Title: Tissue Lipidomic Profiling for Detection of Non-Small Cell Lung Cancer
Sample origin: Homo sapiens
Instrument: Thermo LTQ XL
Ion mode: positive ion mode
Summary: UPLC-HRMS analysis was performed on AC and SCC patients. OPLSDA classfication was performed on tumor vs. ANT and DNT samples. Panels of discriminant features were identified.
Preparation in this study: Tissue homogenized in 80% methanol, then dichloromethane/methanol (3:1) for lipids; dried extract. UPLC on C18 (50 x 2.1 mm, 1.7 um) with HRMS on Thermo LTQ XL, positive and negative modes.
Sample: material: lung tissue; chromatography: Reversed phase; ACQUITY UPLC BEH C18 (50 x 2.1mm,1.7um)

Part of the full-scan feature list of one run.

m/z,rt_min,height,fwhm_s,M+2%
125.0711,2.91,4.5e5,42,-
158.1539,2.91,4.4e5,48,-
635.4490,2.91,4.4e5,14,-
286.2374,2.91,3.6e5,51,-
365.1052,2.93,3.0e6,50,-
728.5881,2.93,1.4e6,10,-
753.4890,2.93,6.1e5,38,-
698.5185,2.93,5.4e5,37,-
125.9864,2.93,5.3e5,58,-
790.5198,2.93,4.2e5,26,-
250.1777,2.93,3.9e5,31,-
601.4070,2.93,3.6e5,8,-
768.4796,2.93,3.6e5,13,-
782.5685,2.93,3.6e5,12,-
435.3468,2.95,1.1e6,10,-
381.0792,2.95,4.0e5,26,-
156.0767,2.95,3.8e5,9,-
277.2161,2.95,3.7e5,31,-
703.4761,2.99,9.1e5,16,-
568.4575,2.99,5.1e5,8,-
523.3992,3.01,5.1e6,12,7
545.3811,3.01,5.0e6,11,-
540.4257,3.01,3.9e6,12,-
505.3884,3.01,2.6e6,12,-
586.4678,3.01,1.8e6,14,-
684.5619,3.01,1.6e6,11,-
764.5444,3.01,1.2e6,23,-
536.4671,3.01,1.1e6,14,-
581.4529,3.01,8.3e5,11,-
561.3553,3.01,7.2e5,7,-
415.3890,3.01,6.6e5,21,-
554.4418,3.01,6.6e5,9,-
897.5655,3.01,5.6e5,71,-
148.0868,3.01,4.8e5,55,-
428.3848,3.01,3.9e5,15,-
102.1282,3.03,1.9e6,45,-
745.4864,3.03,1.6e6,20,-
144.9821,3.03,1.6e6,51,-
429.4049,3.03,9.7e5,26,-
146.9803,3.03,7.2e5,41,-
727.4752,3.03,4.1e5,16,-
853.5410,3.03,3.9e5,7,-
733.5197,3.03,3.9e5,34,-
713.4956,3.03,3.5e5,9,-
746.5322,3.05,1.9e6,21,-
442.4002,3.05,1.7e6,51,-
521.3811,3.05,1.0e6,14,-
443.4206,3.05,6.4e5,28,-
236.1491,3.05,6.1e5,33,-
229.1992,3.05,4.4e5,48,-
461.3623,3.05,4.3e5,8,-
802.5563,3.07,1.9e6,59,-
642.4359,3.07,1.6e6,10,-
939.5948,3.07,6.6e5,5,-
761.4844,3.07,6.0e5,21,-
955.5680,3.07,5.7e5,6,-
227.0702,3.07,5.0e5,47,-
481.3886,3.07,4.4e5,9,-
768.5160,3.07,4.2e5,32,-
690.5003,3.07,4.1e5,8,-
820.5479,3.09,4.1e6,9,-
850.5788,3.09,1.5e6,16,-
516.4255,3.09,1.4e6,13,-
557.3810,3.09,1.1e6,7,-
702.2127,3.09,1.1e6,8,45
884.5994,3.09,1.1e6,39,-
748.5452,3.09,9.0e5,24,-
116.1436,3.09,4.4e5,45,-
432.2380,3.09,3.8e5,40,-
934.6396,3.11,4.2e6,7,23
535.3987,3.11,2.2e6,8,-
640.5351,3.11,1.9e6,11,-
902.6096,3.11,4.9e5,32,-
671.4867,3.11,4.0e5,22,-
647.6443,3.13,1.6e6,32,-
803.5612,3.13,1.1e6,28,-
429.3725,3.13,8.2e5,10,-
622.6315,3.13,5.6e5,29,-
645.4718,3.13,4.0e5,8,-
754.5014,3.15,3.4e6,35,-
816.5362,3.15,3.3e6,16,-
619.6134,3.15,2.5e6,18,-
528.4983,3.15,1.8e6,16,-
818.5196,3.15,8.5e5,18,-
489.3966,3.15,7.6e5,8,-
339.2892,3.15,4.6e5,75,-
513.5351,3.15,4.5e5,7,-
632.6334,3.15,4.3e5,69,-
219.1743,3.15,4.0e5,9,-
584.5038,3.17,1.8e6,10,-
596.5096,3.17,1.7e6,13,-
198.1851,3.17,1.2e6,23,-
844.6589,3.17,1.1e6,24,-
422.2926,3.17,9.5e5,9,-
353.3521,3.17,8.0e5,14,-
846.5105,3.17,5.9e5,24,-
251.2004,3.17,4.8e5,50,-
776.4826,3.17,4.3e5,9,-
843.5557,3.17,3.7e5,13,-
528.4627,3.17,3.6e5,11,-
379.3682,3.17,3.6e5,7,-
254.2477,3.19,1.6e6,16,-
685.4639,3.19,1.1e6,16,-
859.6510,3.19,1.0e6,23,-
296.2945,3.19,9.5e5,15,-
680.5090,3.19,9.0e5,10,-
339.3729,3.19,7.6e5,17,-
759.6277,3.19,7.0e5,8,-
376.2977,3.19,6.2e5,10,-
168.9164,3.19,5.0e5,11,-
184.1695,3.19,4.9e5,38,-
124.9999,3.19,4.8e5,23,-
205.0858,3.19,4.5e5,13,-
319.2845,3.19,4.2e5,59,-
672.4589,3.19,4.1e5,10,-
166.0975,3.19,3.8e5,44,-
784.5094,3.19,3.8e5,15,-
338.3632,3.22,4.3e6,13,-
697.6570,3.22,2.4e6,11,-
303.3042,3.22,2.4e6,11,-
338.1689,3.22,1.6e6,8,-
580.4332,3.22,1.5e6,15,-
606.4483,3.22,1.4e6,14,-
268.2633,3.22,1.3e6,14,-
355.3682,3.22,1.3e6,16,-
240.2319,3.22,1.1e6,15,-
675.7360,3.22,1.1e6,13,-
226.2164,3.22,1.0e6,16,-
620.6162,3.22,9.9e5,17,-
140.0681,3.22,6.3e5,11,-
166.0845,3.22,5.0e5,11,-
286.3104,3.22,4.9e5,55,-
450.3187,3.22,4.9e5,11,-
716.4854,3.22,4.5e5,18,-
756.5531,3.24,4.2e6,22,-
102.0917,3.24,3.2e6,6,-
398.3446,3.24,1.1e6,13,-
368.3522,3.24,8.8e5,31,-
675.7247,3.24,6.6e5,11,-
135.1167,3.24,4.7e5,21,-
826.5223,3.24,4.2e5,9,-
664.4858,3.24,4.2e5,17,-
819.5232,3.24,4.2e5,35,-
755.5049,3.26,1.8e6,33,-
378.3341,3.26,1.1e6,9,-
338.1770,3.26,1.0e6,9,-
604.5296,3.26,9.0e5,9,-
408.3354,3.26,7.1e5,73,-
138.1025,3.26,5.3e5,83,-
229.2274,3.26,5.2e5,23,-
302.3050,3.26,4.6e5,28,-
149.1324,3.26,4.2e5,16,-
195.1379,3.26,3.5e5,14,-
794.5296,3.28,2.6e6,9,-
552.4827,3.28,1.7e6,8,-
842.5520,3.28,5.2e5,14,-
376.3198,3.28,4.2e5,37,-
329.3242,3.28,3.8e5,63,-
728.4815,3.28,3.7e5,7,-
778.5006,3.30,1.7e6,37,-
844.5334,3.30,1.5e6,22,-
736.4899,3.30,1.3e6,16,-
824.5412,3.30,1.0e6,41,-
212.2008,3.30,7.8e5,19,-
705.4913,3.30,7.0e5,43,-
698.4748,3.30,6.9e5,15,-
711.4790,3.30,5.5e5,21,-
308.2946,3.30,5.2e5,17,-
424.3780,3.30,5.2e5,8,-
314.3418,3.30,3.9e5,14,-
447.3464,3.32,9.9e5,20,-
186.1488,3.32,8.4e5,196,-
707.5068,3.32,6.3e5,38,-
318.2401,3.32,3.9e5,23,-
150.1026,3.32,3.8e5,54,-
783.5355,3.34,3.3e6,39,-
538.3862,3.34,8.4e5,13,-
822.5263,3.34,6.7e5,77,-
513.4130,3.34,6.0e5,6,-
498.4515,3.34,5.2e5,10,-
811.5286,3.34,4.7e5,10,-
219.1743,3.34,4.1e5,17,-
102.0917,3.36,3.7e6,6,-
508.4567,3.36,1.5e6,10,-
530.4413,3.36,1.5e6,14,-
364.3568,3.36,9.9e5,13,-
419.3152,3.36,6.7e5,31,-
804.5152,3.36,6.2e5,10,-
295.2267,3.36,5.7e5,167,-
542.4415,3.36,5.4e5,11,-
621.6286,3.38,9.3e5,31,-
793.5390,3.38,6.7e5,8,-
892.5850,3.38,6.1e5,16,-
682.4793,3.38,4.9e5,14,-
209.0809,3.38,4.4e5,33,-
849.5816,3.38,3.7e5,13,-
748.5068,3.40,1.8e6,22,-
821.5976,3.40,1.2e6,21,-
897.5654,3.40,6.3e5,7,-
896.5608,3.40,5.1e5,13,-
